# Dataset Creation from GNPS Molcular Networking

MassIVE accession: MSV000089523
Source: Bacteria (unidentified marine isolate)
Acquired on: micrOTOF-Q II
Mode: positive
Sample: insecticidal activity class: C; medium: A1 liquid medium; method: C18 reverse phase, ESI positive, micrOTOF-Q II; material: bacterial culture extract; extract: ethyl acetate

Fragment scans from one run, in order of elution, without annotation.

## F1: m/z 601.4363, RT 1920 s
{"mz": [89.0551, 111.1084, 117.0878, 131.0651, 133.0840, 265.1670, 269.2817, 283.1724, 309.1895, 313.3079, 314.3118, 327.1992, 341.7713, 353.2158, 357.3325, 358.3371, 371.2313, 397.2436, 419.3689, 441.2695, 472.2878, 472.7815, 481.2902, 485.3117, 547.3281, 591.3538, 592.9225, 601.4417], "RelativeIntensity": [9, 11, 27, 10, 100, 29, 8, 8, 30, 51, 14, 14, 10, 26, 40, 9, 8, 16, 8, 13, 15, 8, 7, 8, 12, 16, 8, 9]}

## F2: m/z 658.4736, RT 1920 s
{"mz": [95.0824, 97.0981, 109.1044, 111.1168, 117.0904, 133.0847, 254.1481, 265.1560, 283.1724, 295.6925, 309.1908, 327.2037, 339.3210, 340.3299, 353.2167, 371.2267, 376.7921, 383.3510, 397.2420, 441.2661, 524.8264, 639.4896, 649.9591, 650.4595, 650.9720, 652.4267, 656.5266, 658.4799], "RelativeIntensity": [25, 19, 28, 30, 38, 68, 18, 26, 23, 18, 51, 23, 100, 29, 48, 21, 29, 79, 32, 21, 39, 18, 40, 40, 24, 30, 23, 52]}

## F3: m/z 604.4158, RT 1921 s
{"mz": [89.0566, 111.1112, 117.0887, 133.0837, 134.0881, 177.1113, 254.1374, 265.1643, 283.1759, 309.1859, 313.3064, 314.3129, 333.1856, 353.2150, 357.3372, 358.3344, 377.2164, 397.2429, 441.2802, 472.2876, 547.3331, 591.3580, 604.4123], "RelativeIntensity": [10, 12, 25, 100, 13, 8, 7, 15, 7, 14, 35, 13, 6, 23, 27, 12, 8, 14, 6, 9, 7, 8, 10]}

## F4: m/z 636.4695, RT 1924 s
{"mz": [99.0779, 111.1115, 115.0717, 117.0903, 133.0837, 262.1906, 265.1660, 283.2587, 291.2132, 295.6908, 299.7236, 309.2136, 320.2363, 339.3181, 349.2493, 371.2266, 397.2516, 407.2946, 425.3262, 441.2699, 465.3449, 466.3486, 494.8018, 503.3117, 505.3217, 523.3934, 627.9474, 634.4544], "RelativeIntensity": [18, 16, 21, 100, 30, 28, 13, 13, 66, 11, 17, 30, 13, 29, 71, 14, 14, 60, 17, 17, 33, 13, 12, 13, 12, 11, 11, 14]}

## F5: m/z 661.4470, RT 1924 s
{"mz": [89.0508, 95.0808, 97.0964, 109.1028, 111.1143, 117.0885, 133.0848, 265.1624, 283.1815, 295.6859, 309.1882, 335.2501, 339.3218, 340.3261, 341.3409, 353.2154, 354.7804, 383.3525, 384.3463, 397.2409, 525.3321, 650.4526, 652.4171, 658.4684, 658.9807, 659.4698, 661.4528], "RelativeIntensity": [10, 22, 25, 19, 33, 26, 100, 28, 15, 10, 28, 11, 40, 17, 10, 30, 11, 29, 15, 23, 13, 21, 18, 14, 25, 15, 23]}

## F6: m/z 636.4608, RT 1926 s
{"mz": [95.0821, 97.0989, 109.1038, 111.1143, 115.0742, 117.0893, 123.1130, 133.0848, 177.1101, 265.1617, 291.2142, 309.1918, 327.2038, 339.3222, 349.2563, 353.2141, 371.2266, 383.3523, 384.3483, 397.2393, 407.2953, 494.2899, 494.7981, 502.8117, 503.3092, 627.9479, 628.4533, 636.4558], "RelativeIntensity": [25, 14, 25, 41, 22, 87, 17, 100, 17, 27, 21, 37, 18, 51, 23, 32, 14, 41, 14, 26, 24, 19, 20, 21, 14, 34, 24, 27]}

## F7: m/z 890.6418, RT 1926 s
{"mz": [103.0654, 104.0730, 117.0845, 118.0847, 124.1120, 242.1183, 278.2310, 281.0479, 300.7374, 307.2641, 313.3191, 328.7447, 331.2054, 333.0884, 355.0909, 357.3270, 394.7617, 411.2313, 427.3394, 488.1243, 574.4790, 587.3248, 591.4193, 602.0897, 681.4849, 704.3101, 855.5529, 876.6055], "RelativeIntensity": [78, 52, 82, 75, 48, 39, 43, 42, 61, 57, 57, 79, 40, 73, 57, 60, 100, 67, 43, 43, 49, 48, 48, 58, 42, 40, 49, 97]}

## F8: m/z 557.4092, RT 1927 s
{"mz": [89.0544, 97.0967, 111.1141, 117.0900, 133.0853, 134.0874, 177.1111, 265.1572, 283.1796, 309.1849, 313.3062, 314.3092, 327.1964, 353.2147, 357.3350, 358.3415, 371.2252, 397.2327, 419.3689, 428.2682, 441.2632, 459.2728, 463.4099, 503.2999, 529.3214, 547.3311, 554.5489, 555.5453], "RelativeIntensity": [16, 9, 14, 24, 100, 9, 12, 32, 10, 40, 55, 19, 14, 35, 42, 10, 20, 27, 9, 9, 10, 12, 9, 17, 9, 23, 43, 35]}

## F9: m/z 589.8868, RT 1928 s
{"mz": [95.0779, 110.0379, 131.0755, 133.0690, 269.2703, 269.7067, 283.1590, 291.2331, 300.2324, 306.2689, 308.2941, 309.2260, 310.3174, 313.3108, 323.1934, 353.2287, 362.3078, 374.2445, 397.2386, 447.2625, 493.2674, 568.2782, 570.4423, 573.4034, 574.4309, 585.2864, 587.3951, 587.5217], "RelativeIntensity": [48, 34, 49, 48, 37, 39, 36, 48, 36, 37, 53, 37, 37, 38, 35, 44, 36, 32, 33, 37, 31, 51, 43, 100, 34, 77, 99, 63]}

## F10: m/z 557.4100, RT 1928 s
{"mz": [89.0564, 97.0988, 111.1177, 117.0871, 131.0722, 133.0848, 134.0867, 177.1188, 265.1666, 283.1715, 309.1889, 311.2674, 313.3084, 314.3087, 327.2032, 353.2188, 357.3329, 371.2268, 397.2423, 428.2543, 441.2683, 459.2739, 463.4053, 503.3042, 529.3191, 547.3313, 554.5501, 555.5464], "RelativeIntensity": [12, 7, 9, 29, 7, 100, 13, 6, 14, 12, 28, 6, 50, 11, 6, 25, 32, 12, 16, 13, 8, 10, 6, 10, 8, 20, 14, 16]}

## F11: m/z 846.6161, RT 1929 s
{"mz": [103.0381, 104.0368, 119.0857, 131.0764, 133.0889, 280.1834, 299.0471, 309.1876, 324.1738, 329.7155, 342.7582, 357.3260, 371.0897, 377.3116, 403.7857, 429.0869, 441.1219, 441.2972, 471.1037, 473.0848, 499.2641, 545.4087, 618.3840, 793.5352, 829.5917, 830.5891, 831.5831, 846.6164], "RelativeIntensity": [72, 11, 4, 4, 7, 5, 5, 7, 7, 6, 5, 13, 5, 5, 4, 8, 7, 4, 16, 6, 6, 5, 5, 6, 7, 37, 18, 100]}

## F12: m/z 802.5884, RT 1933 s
{"mz": [103.0362, 117.0817, 133.0842, 134.0970, 265.1743, 270.2242, 306.7349, 307.2380, 313.3035, 314.7299, 322.7486, 335.2406, 338.7314, 357.3438, 379.7852, 389.2081, 411.2180, 449.3273, 561.3116, 562.3065, 683.5173, 741.5839, 769.5034, 785.5439, 786.5527, 787.5764, 788.5710, 802.5864], "RelativeIntensity": [31, 2, 3, 2, 2, 2, 3, 2, 3, 2, 2, 2, 2, 3, 4, 2, 2, 2, 3, 2, 2, 2, 2, 10, 15, 5, 2, 100]}

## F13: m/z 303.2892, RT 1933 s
{"mz": [97.1088, 103.0613, 133.0874, 150.1706, 240.9197, 271.1181, 286.2095], "RelativeIntensity": [79, 100, 48, 29, 61, 75, 36]}

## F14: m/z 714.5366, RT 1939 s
{"mz": [103.0385, 117.0915, 131.0915, 133.0833, 147.0647, 283.2589, 299.7366, 301.2709, 306.7288, 311.1877, 311.2966, 313.3203, 345.2893, 353.2216, 357.3338, 367.2607, 383.2413, 407.3459, 427.2668, 473.2613, 503.2966, 649.4236, 697.5048, 698.5147, 699.5233, 701.5026, 711.5878, 714.5314], "RelativeIntensity": [17, 2, 1, 2, 1, 4, 2, 3, 4, 1, 2, 2, 2, 1, 5, 1, 1, 2, 1, 5, 1, 2, 16, 7, 2, 1, 1, 100]}

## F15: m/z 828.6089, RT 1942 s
{"mz": [103.0355, 120.0822, 131.1042, 302.7112, 303.0903, 308.6995, 324.2127, 348.1315, 351.2343, 367.1847, 371.7659, 385.3362, 388.1927, 425.3340, 440.3257, 454.2939, 465.3320, 471.1078, 477.2587, 541.4247, 678.4976, 732.5560, 771.5785, 811.5363, 812.5682, 813.6075, 815.5591, 828.6005], "RelativeIntensity": [29, 11, 9, 11, 8, 6, 8, 9, 6, 8, 11, 7, 10, 7, 8, 9, 9, 10, 10, 8, 7, 7, 11, 8, 8, 7, 11, 100]}

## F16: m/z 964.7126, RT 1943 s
{"mz": [89.0538, 99.0933, 111.1083, 113.0621, 117.0860, 131.0677, 133.0846, 134.0829, 141.1572, 309.1958, 310.1927, 313.3002, 314.2210, 314.3176, 339.2128, 733.5114, 857.8013, 947.6879, 948.6882, 949.6986, 949.8966, 950.6856, 957.9574, 959.9463, 960.6406, 961.7744, 962.7086, 964.7104], "RelativeIntensity": [3, 2, 2, 1, 6, 2, 14, 4, 1, 2, 2, 2, 2, 2, 2, 2, 2, 6, 11, 7, 2, 2, 2, 2, 1, 2, 2, 100]}

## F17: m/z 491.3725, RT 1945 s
{"mz": [93.0558, 103.0658, 115.0508, 117.0855, 132.0762, 268.1958, 280.0987, 309.1735, 313.3027, 318.6919, 323.2849, 327.1837, 353.2159, 371.2270, 391.3288, 396.3217, 397.3283, 431.3578, 441.3185, 453.3526, 457.4110, 471.3908, 473.2684, 473.4305, 475.2962, 477.4032, 488.3335, 489.3280], "RelativeIntensity": [21, 21, 25, 27, 26, 32, 20, 31, 48, 26, 22, 24, 54, 25, 27, 26, 27, 25, 22, 31, 24, 35, 27, 25, 24, 29, 20, 100]}

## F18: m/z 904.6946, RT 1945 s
{"mz": [100.0520, 117.0921, 130.0247, 273.2061, 277.2342, 291.3552, 292.2214, 293.2273, 308.9788, 328.0990, 399.2314, 425.3069, 440.2613, 458.3214, 492.8330, 509.3373, 525.3697, 546.3326, 596.4070, 635.3930, 636.5361, 764.5252, 794.5312, 811.5594, 848.6562, 871.5172, 889.6175, 889.9443], "RelativeIntensity": [69, 86, 42, 41, 52, 83, 31, 66, 33, 42, 38, 58, 53, 64, 100, 53, 53, 38, 88, 38, 45, 38, 42, 42, 33, 44, 42, 33]}

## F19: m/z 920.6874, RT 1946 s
{"mz": [117.0910, 133.0808, 267.0093, 268.9838, 281.0557, 299.0550, 300.0495, 309.2864, 341.0129, 355.0677, 358.3253, 359.0298, 371.0979, 372.0991, 373.0777, 429.0790, 444.2812, 445.1127, 446.1086, 460.3731, 519.1281, 577.1237, 741.2316, 793.3091, 904.6440, 905.6440, 906.6680, 917.1809], "RelativeIntensity": [11, 15, 9, 12, 12, 17, 10, 9, 25, 100, 17, 49, 94, 23, 21, 59, 10, 72, 14, 11, 30, 11, 10, 13, 23, 40, 10, 13]}

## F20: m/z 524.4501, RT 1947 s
{"mz": [117.0851, 125.1274, 270.3253, 271.3152, 285.2781, 286.2831, 298.3466, 327.1948, 329.3048, 431.3836, 449.3874, 507.4258, 508.4271, 509.3920, 522.4189, 522.5935], "RelativeIntensity": [2, 3, 2, 2, 25, 4, 3, 7, 7, 2, 2, 14, 4, 3, 2, 100]}

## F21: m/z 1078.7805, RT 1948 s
{"mz": [95.0873, 97.0661, 109.0937, 111.1084, 113.0686, 115.0701, 117.0870, 131.0748, 133.0811, 300.0565, 340.3267, 357.1096, 358.0570, 359.0655, 360.0326, 373.1107, 374.1915, 375.0951, 382.0209, 460.9757, 579.1456, 632.4840, 657.1487, 801.2867, 925.6436, 926.5836, 1061.7933, 1078.7791], "RelativeIntensity": [4, 2, 6, 2, 2, 4, 6, 2, 7, 2, 2, 3, 2, 2, 2, 2, 2, 2, 2, 2, 2, 2, 3, 2, 3, 2, 2, 100]}

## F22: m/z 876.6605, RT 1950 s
{"mz": [116.0523, 133.0848, 285.2331, 306.6790, 309.0508, 309.1940, 309.9835, 310.2329, 313.3078, 314.3096, 315.3203, 323.7443, 371.2652, 414.3147, 431.8055, 435.2704, 471.1011, 472.1077, 473.1083, 486.2860, 559.5722, 560.3016, 636.3683, 822.3256, 860.6339, 861.6499, 866.3257, 876.6536], "RelativeIntensity": [4, 8, 3, 2, 2, 3, 3, 2, 3, 3, 2, 2, 2, 2, 4, 2, 100, 12, 7, 3, 3, 3, 5, 3, 17, 13, 3, 5]}

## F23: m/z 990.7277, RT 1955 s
{"mz": [70.9057, 89.0601, 97.0922, 109.1033, 111.1112, 113.0547, 133.0862, 267.3043, 293.2948, 300.1512, 336.1518, 339.3398, 417.2065, 434.4489, 448.2084, 465.2082, 530.5884, 573.3128, 582.2891, 583.3021, 596.3001, 691.4933, 767.1883, 973.6842, 974.6888, 974.8934, 975.7106, 990.7350], "RelativeIntensity": [4, 4, 4, 4, 9, 5, 15, 4, 4, 5, 4, 4, 4, 5, 4, 5, 5, 5, 18, 7, 14, 4, 4, 8, 14, 4, 7, 100]}

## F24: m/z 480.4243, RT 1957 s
{"mz": [97.0987, 98.1022, 103.0666, 109.0410, 111.1213, 117.0879, 131.0927, 133.0780, 267.1848, 271.2607, 272.2552, 283.1733, 285.2711, 287.2484, 327.2009, 329.3057, 330.3062, 371.1163, 387.3409, 415.2474, 417.2479, 427.3343, 439.1283, 441.1271, 445.3588, 463.3932, 464.4999, 478.4229], "RelativeIntensity": [38, 11, 19, 9, 19, 23, 8, 23, 11, 52, 10, 40, 32, 10, 10, 86, 59, 9, 39, 13, 13, 9, 11, 10, 8, 100, 8, 10]}

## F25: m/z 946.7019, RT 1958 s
{"mz": [98.0945, 109.1038, 111.1468, 125.1256, 133.0839, 138.9106, 275.2692, 309.1810, 315.1705, 326.0754, 328.2270, 328.7369, 365.7847, 383.3385, 389.2950, 408.7814, 483.9892, 541.3289, 663.4401, 798.5609, 886.6550, 905.9591, 930.6738, 931.6971, 932.6727, 938.5574, 943.9277, 946.6899], "RelativeIntensity": [24, 100, 65, 32, 33, 22, 33, 29, 42, 30, 38, 26, 25, 29, 24, 23, 32, 46, 22, 23, 24, 30, 73, 48, 26, 22, 25, 87]}

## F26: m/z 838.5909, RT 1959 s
{"mz": [103.0672, 107.0806, 121.1192, 269.8397, 278.6935, 291.7195, 311.2946, 328.7650, 349.2426, 366.2789, 372.2415, 387.1335, 437.3161, 447.2823, 484.3492, 485.3355, 504.3167, 525.3944, 541.3936, 543.3360, 600.6271, 619.3802, 677.4442, 756.4766, 790.6356, 804.5640, 821.5601, 838.5927], "RelativeIntensity": [10, 10, 12, 7, 10, 9, 11, 8, 9, 11, 9, 8, 8, 7, 11, 8, 10, 8, 16, 7, 11, 9, 9, 8, 11, 10, 9, 100]}

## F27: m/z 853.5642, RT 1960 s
{"mz": [125.0900, 251.1870, 270.7073, 283.2640, 293.2123, 346.0154, 357.7816, 367.2702, 381.2727, 386.1927, 397.2259, 416.3495, 465.2760, 481.3602, 593.3868, 625.4415, 631.4495, 671.4299, 694.6025, 757.4913, 758.4785, 758.6174, 764.4808, 774.5449, 797.5576, 808.5317, 837.5624, 839.3906], "RelativeIntensity": [56, 40, 43, 40, 36, 43, 75, 34, 56, 27, 54, 34, 43, 40, 31, 38, 55, 44, 48, 100, 30, 38, 27, 31, 27, 27, 50, 39]}

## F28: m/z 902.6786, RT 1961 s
{"mz": [97.1045, 107.0786, 112.1245, 118.1015, 119.8573, 134.0846, 284.1952, 311.2044, 341.3380, 411.2416, 423.7885, 424.7984, 441.2589, 465.3297, 486.2883, 511.3666, 511.5430, 578.5235, 597.0124, 640.3456, 668.4999, 754.5726, 811.5411, 886.6090, 887.6515, 895.0463, 900.2399, 902.6826], "RelativeIntensity": [25, 12, 17, 20, 11, 13, 23, 22, 18, 16, 30, 28, 14, 17, 16, 11, 12, 19, 28, 10, 15, 10, 12, 17, 100, 11, 12, 13]}

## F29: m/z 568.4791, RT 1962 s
{"mz": [89.0506, 113.1350, 117.0884, 131.1074, 133.0905, 257.2391, 258.2455, 287.2574, 293.2137, 301.2701, 302.2726, 317.3268, 325.3048, 345.2985, 346.3011, 361.3019, 363.3042, 371.2250, 403.3434, 404.3391, 421.3418, 447.8676, 461.3874, 519.4376, 551.4495, 566.4809, 566.6213, 568.4747], "RelativeIntensity": [1, 1, 2, 3, 1, 3, 2, 1, 1, 13, 2, 1, 1, 3, 1, 1, 5, 4, 6, 2, 1, 1, 1, 1, 1, 1, 1, 100]}

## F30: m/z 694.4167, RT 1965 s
{"mz": [95.0834, 284.7142, 306.7317, 307.2543, 309.2667, 359.2861, 443.2754, 461.2878, 462.2932, 479.2868, 480.3165, 483.3007, 501.3130, 502.3053, 559.4229, 578.3729, 581.3755, 582.3624, 599.3915, 600.3737, 617.4152, 657.3735, 662.4568, 675.4050, 676.4047, 679.5027, 692.5858, 694.4172], "RelativeIntensity": [4, 4, 3, 4, 20, 3, 3, 37, 12, 36, 8, 9, 14, 8, 4, 3, 8, 4, 14, 3, 4, 8, 4, 40, 21, 4, 5, 100]}

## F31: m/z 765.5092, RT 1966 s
{"mz": [103.0664, 270.8102, 292.7226, 293.2097, 301.7280, 305.2568, 309.7173, 314.7284, 314.8356, 315.2306, 321.8413, 325.2444, 355.2959, 366.2908, 405.3148, 440.8037, 480.3102, 483.2974, 527.3476, 537.9676, 550.3119, 558.4387, 646.4603, 692.4279, 693.4512, 751.5834, 763.4968, 765.5077], "RelativeIntensity": [1, 2, 2, 4, 1, 1, 2, 3, 2, 2, 1, 2, 2, 1, 1, 2, 2, 1, 2, 1, 1, 1, 1, 4, 2, 2, 2, 100]}

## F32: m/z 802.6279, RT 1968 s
{"mz": [113.0581, 117.0862, 263.1378, 270.2390, 292.3093, 301.2728, 302.2729, 314.1389, 335.1285, 336.2586, 353.2478, 354.1751, 437.8189, 439.2705, 482.3776, 496.7676, 522.4093, 540.4289, 612.4191, 625.3500, 662.6614, 678.9614, 712.6271, 715.5016, 746.5073, 751.6696, 792.2917, 802.6169], "RelativeIntensity": [4, 4, 2, 3, 3, 3, 3, 3, 3, 4, 3, 3, 3, 3, 4, 4, 2, 3, 3, 3, 3, 4, 3, 3, 3, 3, 4, 100]}

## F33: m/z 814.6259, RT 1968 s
{"mz": [89.0559, 95.0849, 97.0949, 110.1138, 111.1085, 117.0887, 133.0827, 266.1718, 295.3006, 339.3043, 340.3097, 353.2359, 354.2301, 371.1862, 372.7737, 383.3491, 384.3345, 397.2512, 441.2617, 459.2557, 718.5366, 754.7191, 797.5867, 798.4047, 798.6066, 799.5860, 800.5867, 814.6165], "RelativeIntensity": [2, 3, 2, 3, 3, 2, 2, 2, 4, 3, 3, 3, 2, 2, 2, 8, 3, 2, 2, 4, 2, 2, 21, 3, 30, 17, 3, 100]}

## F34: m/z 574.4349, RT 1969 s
{"mz": [305.1428, 466.3892, 514.3381, 571.4965, 572.9112, 574.4332], "RelativeIntensity": [1, 1, 2, 3, 2, 100]}

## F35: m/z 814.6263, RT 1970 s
{"mz": [95.0797, 96.0863, 97.0972, 109.0939, 111.1128, 123.1216, 133.0807, 177.1106, 295.3028, 309.1880, 339.3289, 340.3260, 353.2090, 354.2115, 357.2914, 383.3535, 384.3460, 547.3277, 548.3190, 577.4563, 754.5738, 797.5900, 798.5916, 799.6092, 800.5944, 811.0573, 812.8339, 814.6163], "RelativeIntensity": [3, 2, 1, 5, 1, 1, 6, 1, 2, 3, 2, 2, 1, 1, 1, 4, 3, 4, 1, 1, 2, 19, 32, 11, 1, 2, 1, 100]}

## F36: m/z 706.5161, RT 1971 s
{"mz": [133.0823, 267.1689, 290.1870, 300.7001, 407.3022, 569.9756, 669.4271, 686.5570, 703.5729, 704.4805, 704.8726, 704.9267, 706.5140], "RelativeIntensity": [1, 2, 2, 1, 2, 1, 1, 1, 6, 7, 2, 2, 100]}

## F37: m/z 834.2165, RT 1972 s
{"mz": [266.9969, 281.0516, 282.0526, 285.0060, 286.0129, 287.0108, 299.0562, 300.0616, 303.0374, 341.0182, 342.0086, 355.0712, 356.0605, 359.0396, 360.0239, 361.0444, 362.0191, 371.0983, 372.1009, 373.1016, 374.0679, 445.1291, 446.1240, 448.1190, 449.1088, 559.3885, 672.4752, 834.2115], "RelativeIntensity": [24, 20, 12, 38, 22, 11, 39, 37, 10, 17, 11, 49, 34, 39, 20, 10, 10, 100, 48, 35, 10, 58, 30, 10, 10, 10, 13, 47]}

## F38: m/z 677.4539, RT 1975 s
{"mz": [110.0543, 132.0384, 135.1137, 269.2511, 273.0966, 273.2079, 287.1977, 288.2337, 291.2195, 299.3425, 323.2034, 347.1991, 362.2312, 369.3820, 370.9652, 389.2658, 424.3258, 438.3202, 445.3885, 537.3240, 584.4491, 639.4370, 661.4307, 662.5844, 674.4238, 674.5394, 675.4960, 677.4555], "RelativeIntensity": [1, 1, 2, 1, 1, 1, 1, 1, 2, 2, 1, 1, 1, 1, 1, 1, 2, 2, 1, 1, 1, 1, 2, 1, 2, 1, 10, 100]}

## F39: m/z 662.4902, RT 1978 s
{"mz": [115.0692, 117.0831, 118.0935, 270.2026, 276.1473, 291.2177, 299.2393, 303.6890, 349.2658, 350.2630, 355.2362, 357.3382, 387.2168, 397.2321, 407.2803, 465.3484, 523.3863, 555.3729, 581.4116, 625.4385, 630.4597, 657.9320, 659.7974, 659.9927, 660.4570, 660.7789, 660.9589, 662.4882], "RelativeIntensity": [2, 5, 2, 2, 2, 5, 2, 2, 6, 2, 2, 2, 2, 2, 4, 2, 3, 2, 2, 2, 2, 2, 2, 2, 8, 5, 3, 100]}

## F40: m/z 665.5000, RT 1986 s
{"mz": [97.0642, 101.0496, 115.0682, 117.0763, 291.2094, 300.2030, 307.2446, 329.2716, 349.2599, 351.8349, 372.2336, 387.2339, 426.3911, 445.2855, 447.1124, 448.3122, 465.3421, 520.4745, 541.3868, 545.3709, 556.3983, 563.3611, 607.3445, 614.4324, 621.4332, 649.4411, 662.5042, 663.4650], "RelativeIntensity": [28, 28, 44, 29, 100, 26, 23, 28, 60, 31, 25, 34, 27, 29, 27, 30, 26, 28, 27, 33, 38, 23, 24, 28, 23, 31, 52, 86]}

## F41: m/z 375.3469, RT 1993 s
{"mz": [109.0583, 110.0493, 260.7856, 264.1416, 297.2542, 298.0903, 373.2085], "RelativeIntensity": [21, 61, 23, 97, 56, 28, 100]}

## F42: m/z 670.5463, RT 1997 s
{"mz": [117.0891, 133.0863, 264.2425, 273.1769, 279.1882, 291.2197, 300.2000, 301.2681, 302.2775, 303.2873, 371.2609, 389.3139, 405.3125, 407.3322, 408.3477, 408.8691, 444.2315, 447.3546, 448.2925, 465.3846, 505.3956, 564.3873, 619.4117, 666.5859, 667.1799, 668.4434, 668.5624, 670.5441], "RelativeIntensity": [2, 1, 1, 2, 2, 1, 1, 14, 3, 1, 1, 2, 1, 2, 1, 1, 1, 4, 2, 1, 2, 1, 1, 1, 1, 1, 1, 100]}

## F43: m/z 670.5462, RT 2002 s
{"mz": [97.0991, 101.0577, 111.1149, 117.0860, 131.1153, 133.0882, 279.1810, 281.1888, 301.2733, 302.2746, 389.3240, 405.3082, 407.3302, 447.3720, 448.3673, 505.3882, 666.8770, 667.5281, 668.0029, 670.5433], "RelativeIntensity": [1, 1, 1, 2, 1, 1, 1, 1, 18, 3, 1, 1, 3, 2, 1, 1, 1, 1, 1, 100]}

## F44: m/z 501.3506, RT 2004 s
{"mz": [102.1337, 117.0661, 119.0822, 136.0622, 271.1454, 272.7890, 299.2729, 299.7979, 315.2761, 340.2208, 343.2870, 397.3105, 403.2570, 427.8138, 462.1218, 464.2721, 467.3647, 479.1154, 485.4186, 486.4733, 498.4170, 498.7108, 498.8629, 499.0552, 499.3973, 501.3549], "RelativeIntensity": [2, 2, 1, 2, 1, 1, 1, 2, 1, 1, 1, 2, 1, 1, 1, 1, 3, 1, 1, 1, 1, 1, 1, 1, 10, 100]}

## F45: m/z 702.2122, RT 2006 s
{"mz": [267.0054, 281.0505, 283.0326, 285.0067, 287.0067, 297.0793, 298.0874, 299.0612, 300.0614, 301.0556, 355.0739, 356.0655, 357.0744, 359.0265, 360.0259, 361.0125, 371.1031, 372.1008, 373.0962, 374.0844, 429.0864, 430.0850, 431.0819, 445.1185, 446.1134, 447.1165, 448.1003, 700.5527], "RelativeIntensity": [8, 10, 5, 26, 7, 13, 7, 50, 18, 9, 45, 16, 8, 17, 8, 7, 100, 32, 25, 6, 44, 13, 12, 46, 14, 11, 6, 15]}

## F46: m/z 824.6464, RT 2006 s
{"mz": [111.1050, 125.0870, 227.2387, 255.2200, 256.2310, 257.2438, 283.3450, 299.7287, 305.1699, 308.2474, 325.2188, 327.2125, 328.7489, 333.0646, 349.2300, 391.2364, 417.0294, 427.4199, 557.4588, 560.3515, 626.4577, 663.1570, 725.4307, 732.5729, 764.5403, 818.5439, 821.2150, 821.7130], "RelativeIntensity": [42, 33, 47, 100, 80, 40, 55, 42, 49, 40, 47, 37, 27, 30, 31, 27, 58, 55, 43, 27, 27, 51, 34, 39, 42, 30, 27, 26]}

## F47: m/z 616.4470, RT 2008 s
{"mz": [265.0917, 283.2574, 284.9878, 295.1573, 312.3036, 328.1568, 338.3297, 365.3079, 395.3674, 397.2710, 415.2779, 416.2735, 418.3673, 451.9222, 453.2976, 483.3704, 487.9303, 508.4241, 579.4391, 580.6172, 584.3387, 596.4901, 600.4257, 601.5200, 602.4716, 614.4584, 614.8502, 616.4410], "RelativeIntensity": [7, 6, 6, 11, 11, 7, 7, 8, 7, 7, 8, 7, 8, 7, 6, 8, 8, 9, 6, 6, 6, 8, 6, 8, 7, 22, 7, 100]}

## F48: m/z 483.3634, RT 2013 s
{"mz": [64.9663, 89.0554, 111.1130, 133.0865, 134.1062, 175.2064, 267.9969, 283.1771, 285.2926, 315.3283, 316.2939, 317.2861, 317.3620, 335.3192, 354.8327, 362.2574, 374.3254, 392.3355, 414.0895, 417.3550, 423.3040, 440.1647, 442.3399, 450.3873, 465.3549, 481.3683, 483.3620], "RelativeIntensity": [1, 1, 1, 1, 1, 1, 1, 1, 1, 1, 2, 1, 1, 1, 1, 1, 1, 1, 1, 1, 1, 1, 1, 1, 2, 9, 100]}

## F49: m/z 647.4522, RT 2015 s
{"mz": [121.1014, 147.0841, 261.2138, 267.1851, 292.7212, 308.2205, 319.2433, 335.2578, 347.2647, 353.1741, 372.1608, 413.3184, 429.3480, 441.7353, 447.3578, 473.1340, 477.2696, 486.3207, 503.2957, 547.3963, 552.1998, 583.8293, 585.4166, 603.2814, 644.2007, 644.4899, 645.4769, 647.4464], "RelativeIntensity": [4, 4, 4, 5, 3, 3, 4, 3, 4, 3, 5, 3, 4, 3, 3, 3, 4, 3, 3, 3, 4, 3, 3, 3, 3, 3, 8, 100]}

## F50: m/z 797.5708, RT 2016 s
{"mz": [117.0881, 121.1205, 263.2341, 269.2472, 270.7132, 273.1904, 278.2112, 282.2318, 291.1945, 295.1954, 299.7455, 314.7242, 346.2195, 347.1910, 365.3093, 383.2518, 389.2381, 392.2085, 411.2638, 412.2983, 432.8213, 444.2620, 497.0463, 589.4848, 692.4389, 765.4625, 767.5553, 797.5671], "RelativeIntensity": [14, 16, 16, 23, 20, 13, 15, 17, 14, 20, 13, 19, 15, 13, 13, 20, 13, 14, 21, 17, 17, 16, 15, 16, 33, 14, 17, 100]}

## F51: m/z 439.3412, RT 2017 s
{"mz": [98.9994, 102.1239, 133.0836, 177.0634, 296.2347, 299.2740, 306.2312, 319.0234, 355.9945, 356.1138, 356.2833, 395.0698, 410.3320, 419.3241, 421.3459, 423.3331, 430.2550, 437.0565, 437.2981], "RelativeIntensity": [66, 95, 30, 61, 54, 54, 54, 39, 16, 9, 100, 9, 70, 61, 96, 84, 18, 20, 57]}
